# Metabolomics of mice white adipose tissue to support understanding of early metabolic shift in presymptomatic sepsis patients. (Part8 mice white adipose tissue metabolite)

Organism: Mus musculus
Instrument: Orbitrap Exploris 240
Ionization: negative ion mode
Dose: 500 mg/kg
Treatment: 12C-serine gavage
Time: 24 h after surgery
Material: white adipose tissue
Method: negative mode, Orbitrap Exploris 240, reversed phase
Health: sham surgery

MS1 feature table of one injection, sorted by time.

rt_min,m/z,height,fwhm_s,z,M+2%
10.02,223.951,3.5e4,9,-,-
10.03,293.179,4.0e4,47,-,-
10.03,158.893,2.9e4,11,-,-
10.03,306.859,2.7e4,11,-,-
10.04,485.130,6.7e4,5,-,-
10.04,410.812,4.6e4,82,-,-
10.04,146.884,3.3e4,9,-,-
10.04,602.765,3.3e4,15,-,-
10.04,689.093,2.9e4,7,-,-
10.05,407.187,1.3e5,7,1,-
10.05,341.076,7.5e4,3,-,-
10.05,390.099,6.6e4,3,-,-
10.05,380.070,5.3e4,3,-,-
10.05,475.175,4.9e4,9,-,-
10.05,424.178,4.5e4,6,-,-
10.05,553.118,3.9e4,7,-,-
10.05,162.933,3.5e4,7,-,-
10.05,83.931,3.5e4,22,-,-
10.05,178.961,3.5e4,8,-,-
10.05,744.785,3.1e4,9,-,-
10.06,102.934,7.0e4,8,-,-
10.06,288.936,4.5e4,14,-,-
10.06,209.919,3.7e4,7,-,-
10.06,549.073,3.2e4,3,-,-
10.06,124.891,3.1e4,5,-,-
10.06,319.890,3.0e4,11,-,-
10.06,550.799,2.9e4,12,-,-
10.07,463.889,3.5e4,12,-,-
10.07,147.942,3.2e4,10,-,-
10.07,89.941,3.1e4,5,-,-
10.08,452.923,4.1e4,20,-,-
10.08,343.893,2.9e4,11,-,-
10.08,468.816,2.7e4,3,-,-
10.09,321.872,3.7e4,10,-,-
10.09,414.851,3.7e4,30,-,-
10.09,251.914,3.3e4,8,-,-
10.09,100.936,2.7e4,7,-,-
10.10,624.707,4.3e4,24,-,-
10.10,766.695,3.5e4,18,-,-
10.10,256.921,3.1e4,14,-,-
10.11,483.792,3.5e4,5,-,-
10.11,538.826,3.3e4,11,-,-
10.13,102.934,7.8e4,5,-,-
10.13,302.874,4.1e4,57,-,-
10.13,102.957,3.2e4,5,-,-
10.13,174.951,3.0e4,3,-,-
10.14,266.896,3.9e4,5,-,-
10.14,117.000,3.5e4,9,-,-
10.14,148.939,3.0e4,9,-,-
10.14,606.735,2.7e4,5,-,-
10.15,327.906,4.0e4,18,-,-
10.15,417.850,3.6e4,14,-,-
10.15,451.808,3.1e4,17,-,-
10.16,179.903,3.1e4,7,-,-
10.16,147.935,3.0e4,18,-,-
10.17,539.826,4.3e4,30,-,-
10.17,285.853,4.1e4,15,-,-
10.17,402.867,4.1e4,31,-,-
10.17,204.974,3.2e4,12,-,-
10.18,174.926,4.2e4,23,-,-
10.18,130.984,3.8e4,8,-,-
10.18,518.831,3.5e4,23,-,-
10.18,384.874,3.3e4,8,-,-
10.18,147.947,3.0e4,8,-,-
10.18,292.883,2.9e4,11,-,-
10.19,538.801,3.6e4,16,-,-
10.19,321.872,3.1e4,3,-,-
10.20,474.192,4.5e4,51,-,-
10.20,464.164,4.4e4,19,-,-
10.20,673.742,3.8e4,9,-,-
10.20,667.704,3.2e4,7,-,-
10.20,204.897,2.7e4,9,-,-
10.21,219.951,9.8e4,11,-,-
10.21,318.798,4.9e4,51,-,-
10.21,289.895,4.7e4,49,-,-
10.21,186.888,3.1e4,11,-,-
10.21,299.825,3.1e4,7,-,-
10.22,672.780,4.6e4,91,-,-
10.22,319.890,2.8e4,8,-,-
10.24,394.817,4.0e4,20,-,-
10.26,102.933,5.8e4,3,-,-
10.26,507.876,2.7e4,16,-,-
10.27,309.857,5.3e4,72,-,-
10.27,598.854,4.9e4,19,-,-
10.27,306.908,3.0e4,4,-,-
10.28,223.901,1.2e5,9,-,-
10.28,407.879,4.3e4,10,-,-
10.28,147.947,4.2e4,8,-,-
10.28,176.949,3.7e4,15,-,-
10.28,159.947,3.5e4,5,-,-
10.28,328.891,3.3e4,17,-,-
10.28,89.941,3.2e4,12,-,-
10.28,132.923,3.1e4,18,-,-
10.28,187.097,3.0e4,24,-,-
10.28,171.947,3.0e4,13,-,-
10.28,321.872,2.9e4,11,-,-
10.29,488.779,3.2e4,9,-,-
10.29,174.951,3.2e4,7,-,-
10.29,136.906,2.9e4,26,-,-
10.29,126.905,2.9e4,5,-,-
10.30,141.936,3.5e4,3,-,-
10.30,174.865,3.1e4,10,-,-
10.30,550.800,2.9e4,10,-,-
10.31,673.743,4.0e4,15,-,-
10.31,166.994,3.5e4,35,-,-
10.31,816.709,3.3e4,5,-,-
10.31,119.033,2.7e4,11,-,-
10.31,228.897,2.7e4,7,-,-
10.32,131.944,3.2e4,30,-,-
10.32,320.834,3.2e4,24,-,-
10.32,203.074,2.9e4,7,-,-
10.33,669.749,3.9e4,42,-,-
10.33,624.707,3.9e4,28,-,-
10.33,299.259,3.4e4,7,-,-
10.33,860.677,3.3e4,8,-,-
10.35,219.950,1.1e5,14,-,-
10.35,274.859,4.4e4,36,-,-
10.35,248.922,4.3e4,16,-,-
10.35,114.949,3.8e4,7,-,-
10.35,165.894,3.7e4,9,-,-
10.35,216.870,3.4e4,29,-,-
10.35,174.926,3.3e4,8,-,-
10.35,201.867,3.0e4,7,-,-
10.35,466.796,3.0e4,4,-,-
10.35,202.929,2.9e4,6,-,-
10.36,172.893,4.7e4,40,-,-
10.36,156.895,3.8e4,17,-,-
10.36,236.920,3.0e4,16,-,-
10.36,141.868,2.7e4,15,-,-
10.37,288.936,3.8e4,14,-,-
10.38,744.784,3.7e4,15,-,-
10.38,330.827,3.2e4,16,-,-
10.38,306.907,2.8e4,5,-,-
10.39,257.920,4.5e4,45,-,-
10.39,690.750,4.3e4,32,-,-
10.39,148.939,3.5e4,5,-,-
10.39,314.848,3.3e4,13,-,-
10.39,598.779,3.2e4,5,-,-
10.39,392.894,3.2e4,5,-,-
10.39,517.779,3.1e4,9,-,-
10.40,748.724,4.3e4,34,-,-
10.40,346.863,3.8e4,24,-,-
10.40,417.850,3.7e4,7,-,-
10.40,333.864,3.7e4,8,-,-
10.40,178.904,3.4e4,5,-,-
10.40,394.818,2.8e4,4,-,-
10.41,606.788,3.5e4,20,-,-
10.41,117.000,3.4e4,6,-,-
10.41,182.902,3.3e4,14,-,-
10.41,483.792,3.3e4,7,-,-
10.41,556.720,3.0e4,7,-,-
10.41,262.859,2.9e4,17,-,-
10.42,118.993,3.6e4,7,-,-
10.42,124.891,3.5e4,17,-,-
10.42,319.890,2.8e4,4,-,-
10.43,594.838,4.3e4,6,-,-
10.43,790.696,3.4e4,7,-,-
10.43,173.876,3.3e4,12,-,-
10.43,261.901,3.2e4,6,-,-
10.44,223.901,1.2e5,14,-,-
10.44,200.859,9.7e4,5,-,-
10.44,145.923,9.3e4,10,-,-
10.44,241.914,6.6e4,20,-,-
10.44,515.823,5.2e4,40,-,-
10.44,127.942,5.0e4,46,-,-
10.44,496.790,4.7e4,21,-,-
10.44,305.870,4.4e4,40,-,-
10.44,174.952,4.1e4,23,-,-
10.44,142.929,4.0e4,7,-,-
10.44,132.923,3.5e4,10,-,-
10.44,202.929,3.4e4,7,-,-
10.44,451.808,2.9e4,14,-,-
10.44,305.910,2.8e4,4,-,-
10.46,274.960,4.0e4,80,-,-
10.46,251.915,3.9e4,11,-,-
10.46,611.718,3.6e4,15,-,-
10.46,466.796,3.3e4,5,-,-
10.46,657.717,3.1e4,9,-,-
10.46,136.906,2.9e4,18,-,-
10.46,167.924,2.9e4,8,-,-
10.46,339.859,2.7e4,5,-,-
10.47,102.934,7.2e4,3,-,-
10.47,363.882,3.5e4,7,-,-
10.47,541.824,3.4e4,12,-,-
10.47,535.807,3.4e4,9,-,-
10.47,679.704,2.9e4,6,-,-
10.47,616.768,2.8e4,7,-,-
10.48,104.929,4.6e4,66,-,-
10.48,123.911,3.4e4,7,-,-
10.48,343.893,3.2e4,24,-,-
10.49,212.921,5.5e4,29,-,-
10.49,155.897,5.2e4,29,-,-
10.49,220.945,3.1e4,5,-,-
10.51,610.810,5.4e4,172,-,-
10.51,678.797,4.1e4,18,-,-
10.51,330.899,3.6e4,18,-,-
10.51,181.908,3.0e4,6,-,-
10.52,617.768,3.7e4,17,-,-
10.52,372.900,3.4e4,13,-,-
10.52,228.897,3.1e4,5,-,-
10.52,550.800,3.0e4,5,-,-
10.53,175.962,5.1e4,25,-,-
10.53,450.842,3.1e4,22,-,-
10.53,276.896,2.9e4,9,-,-
10.53,488.808,2.7e4,16,-,-
10.54,474.781,4.4e4,14,-,-
10.54,756.740,4.0e4,46,-,-
10.54,667.704,3.4e4,8,-,-
10.54,414.851,3.3e4,27,-,-
10.54,463.889,3.3e4,5,-,-
10.54,330.827,2.8e4,11,-,-
10.55,538.826,3.8e4,12,-,-
10.55,468.816,3.5e4,42,-,-
10.55,147.939,3.3e4,11,-,-
10.55,418.846,3.2e4,11,-,-
10.55,337.875,2.7e4,26,-,-
10.56,154.974,3.3e4,20,-,-
10.56,320.833,3.3e4,11,-,-
10.58,147.942,3.1e4,14,-,-
10.58,146.884,3.0e4,12,-,-
10.58,594.838,2.8e4,7,-,-
10.59,219.951,9.4e4,9,-,-
10.59,544.819,4.4e4,76,-,-
10.59,271.874,4.3e4,32,-,-
10.59,191.946,3.4e4,11,-,-
10.59,328.891,3.2e4,5,-,-
10.60,223.901,1.4e5,8,-,-
10.60,241.914,6.3e4,7,-,-
10.60,158.939,5.6e4,26,-,-
10.60,174.926,4.2e4,23,-,-
10.60,182.902,3.3e4,14,-,-
10.60,517.779,3.2e4,7,-,-
10.60,557.871,2.8e4,8,-,-
10.61,308.864,5.4e4,78,-,-
10.61,206.855,4.9e4,9,-,-
10.61,616.767,4.5e4,7,-,-
10.61,117.000,4.2e4,12,-,-
10.61,218.952,4.1e4,31,-,-
10.61,314.848,3.8e4,16,-,-
10.61,192.890,3.3e4,7,-,-
10.62,355.849,4.1e4,105,-,-
10.62,256.921,3.9e4,22,-,-
10.62,157.863,3.6e4,21,-,-
10.62,516.823,3.4e4,9,-,-
10.63,324.908,3.7e4,20,-,-
10.63,142.929,3.1e4,9,-,-
10.63,602.766,3.0e4,24,-,-
10.64,462.878,9.1e4,51,-,-
10.64,582.881,4.2e4,12,-,-
10.64,518.831,3.8e4,12,-,-
10.64,488.778,3.4e4,9,-,-
10.64,187.097,3.0e4,13,-,-
10.65,426.104,5.1e4,8,-,-
10.65,428.101,4.5e4,6,-,-
10.65,302.874,3.3e4,11,-,-
10.65,357.922,3.0e4,9,-,-
10.65,404.954,2.9e4,7,-,-
10.66,519.778,3.7e4,24,-,-
10.66,417.850,3.6e4,14,-,-
10.66,343.893,3.5e4,11,-,-
10.67,251.938,4.8e4,140,-,-
10.67,403.849,4.4e4,17,-,-
10.67,248.922,3.2e4,10,-,-
10.67,126.905,3.0e4,3,-,-
10.69,535.807,3.9e4,5,-,-
10.69,557.812,3.6e4,5,-,-
10.69,477.779,3.4e4,10,-,-
10.69,452.923,3.3e4,45,-,-
10.69,579.810,3.2e4,12,-,-
10.69,204.974,3.1e4,9,-,-
10.69,679.706,3.0e4,6,-,-
10.71,390.873,5.3e4,162,-,-
10.71,133.904,4.6e4,67,-,-
10.71,483.792,3.7e4,16,-,-
10.71,328.890,3.2e4,11,-,-
10.71,630.764,3.1e4,18,-,-
10.71,550.799,2.7e4,7,-,-
10.72,513.311,1.2e5,5,1,-
10.72,100.953,3.7e4,41,-,-
10.72,230.905,3.4e4,10,-,-
10.72,333.864,3.0e4,20,-,-
10.73,402.867,4.2e4,23,-,-
10.73,594.838,3.4e4,12,-,-
10.73,89.941,3.1e4,18,-,-
10.73,174.961,2.8e4,4,-,-
10.74,219.951,9.5e4,11,-,-
10.74,407.879,4.7e4,23,-,-
10.74,507.876,3.8e4,25,-,-
10.74,181.907,3.1e4,3,-,-
10.74,321.872,3.0e4,18,-,-
10.74,557.870,3.0e4,6,-,-
10.75,766.694,4.4e4,12,-,-
10.75,218.952,3.8e4,17,-,-
10.75,464.164,3.7e4,28,-,-
10.75,147.935,3.5e4,4,-,-
10.76,312.837,4.4e4,9,-,-
10.76,201.866,3.7e4,5,-,-
10.76,216.870,3.3e4,14,-,-
10.76,171.947,3.2e4,10,-,-
10.76,162.934,3.2e4,4,-,-
10.76,142.929,3.2e4,6,-,-
10.76,173.876,3.0e4,7,-,-
10.77,101.981,4.2e4,40,-,-
10.77,748.723,4.2e4,12,-,-
10.77,178.904,3.9e4,26,-,-
10.78,102.933,8.4e4,5,-,-
10.78,233.890,4.4e4,50,-,-
10.78,518.831,4.1e4,11,-,-
10.78,463.891,3.8e4,11,-,-
10.78,616.768,3.6e4,9,-,-
10.78,266.896,3.5e4,43,-,-
10.78,398.887,3.3e4,35,-,-
10.78,392.894,3.1e4,8,-,-
10.80,517.779,4.5e4,16,-,-
10.80,119.033,3.3e4,7,-,-
10.80,481.793,2.8e4,7,-,-
10.81,641.777,3.3e4,9,-,-
10.81,305.910,3.3e4,14,-,-
10.82,321.211,7.3e4,5,-,-
10.82,136.984,4.7e4,72,-,-
10.82,126.905,3.7e4,3,-,-
10.82,165.894,3.0e4,3,-,-
10.83,790.696,3.4e4,6,-,-
10.83,260.902,2.8e4,5,-,-
10.84,557.337,7.6e4,5,-,-
10.84,793.691,4.5e4,72,-,-
10.84,166.994,3.6e4,11,-,-
10.85,159.887,4.5e4,135,-,-
10.85,550.800,3.6e4,5,-,-
10.86,297.925,4.5e4,194,-,-
10.86,118.993,3.8e4,24,-,-
10.86,146.884,3.7e4,11,-,-
10.86,778.711,3.5e4,20,-,-
10.86,208.977,3.4e4,33,-,-
10.87,219.950,8.8e4,12,-,-
10.87,102.934,6.8e4,4,-,-
10.87,184.890,4.4e4,10,-,-
10.87,488.779,4.4e4,12,-,-
10.87,330.899,3.8e4,16,-,-
10.87,611.717,3.2e4,11,-,-
10.87,267.934,2.9e4,4,-,-
10.87,306.859,2.7e4,10,-,-
10.88,466.796,4.5e4,3,-,-
10.88,367.877,3.7e4,18,-,-
10.88,203.074,3.4e4,14,-,-
10.88,102.957,3.2e4,7,-,-
10.88,678.797,3.2e4,16,-,-
10.89,738.767,5.4e4,81,-,-
10.89,556.817,5.0e4,97,-,-
10.89,256.868,3.7e4,59,-,-
10.89,365.884,3.6e4,49,-,-
10.89,343.893,3.6e4,5,-,-
10.89,246.908,3.6e4,7,-,-
10.89,408.843,3.3e4,8,-,-
10.90,468.816,4.7e4,32,-,-
10.90,262.858,3.0e4,11,-,-
10.92,102.933,6.4e4,3,-,-
10.92,556.720,4.7e4,31,-,-
10.92,176.949,3.7e4,43,-,-
10.92,191.946,3.4e4,25,-,-
10.92,321.872,3.3e4,10,-,-
10.92,347.841,3.1e4,14,-,-
10.93,624.707,4.1e4,56,-,-
10.93,690.750,3.9e4,20,-,-
10.93,147.942,3.1e4,12,-,-
10.93,136.906,3.0e4,7,-,-
10.94,223.901,1.4e5,32,-,-
10.94,83.931,5.6e4,41,-,-
10.94,312.837,5.5e4,3,-,-
10.94,147.947,5.2e4,11,-,-
10.94,346.864,5.2e4,62,-,-
10.94,342.824,3.6e4,9,-,-
10.94,174.952,3.4e4,9,-,-
10.94,131.944,3.3e4,16,-,-
10.94,276.896,3.2e4,10,-,-
10.94,602.766,2.9e4,8,-,-
10.94,597.790,2.8e4,7,-,-
10.95,342.854,4.5e4,191,-,-
10.95,158.939,3.8e4,57,-,-
10.95,293.179,3.7e4,25,-,-
10.95,162.933,3.7e4,16,-,-
10.95,221.842,3.6e4,14,-,-
10.95,305.870,3.5e4,24,-,-
10.95,778.711,3.4e4,7,-,-
10.95,202.929,3.3e4,9,-,-
10.96,601.364,5.4e4,4,-,-
10.96,132.923,3.9e4,16,-,-
10.96,437.814,3.6e4,8,-,-
10.96,372.902,3.5e4,5,-,-
10.96,178.961,3.5e4,7,-,-
10.97,123.911,3.7e4,21,-,-
10.98,860.678,3.7e4,18,-,-
10.98,522.776,3.2e4,30,-,-
10.98,192.890,2.8e4,13,-,-
10.98,309.174,2.8e4,10,-,-
10.98,114.949,2.8e4,10,-,-
10.98,117.000,2.7e4,5,-,-
10.98,550.800,2.7e4,3,-,-
10.99,673.742,4.3e4,122,-,-
10.99,669.749,4.1e4,72,-,-
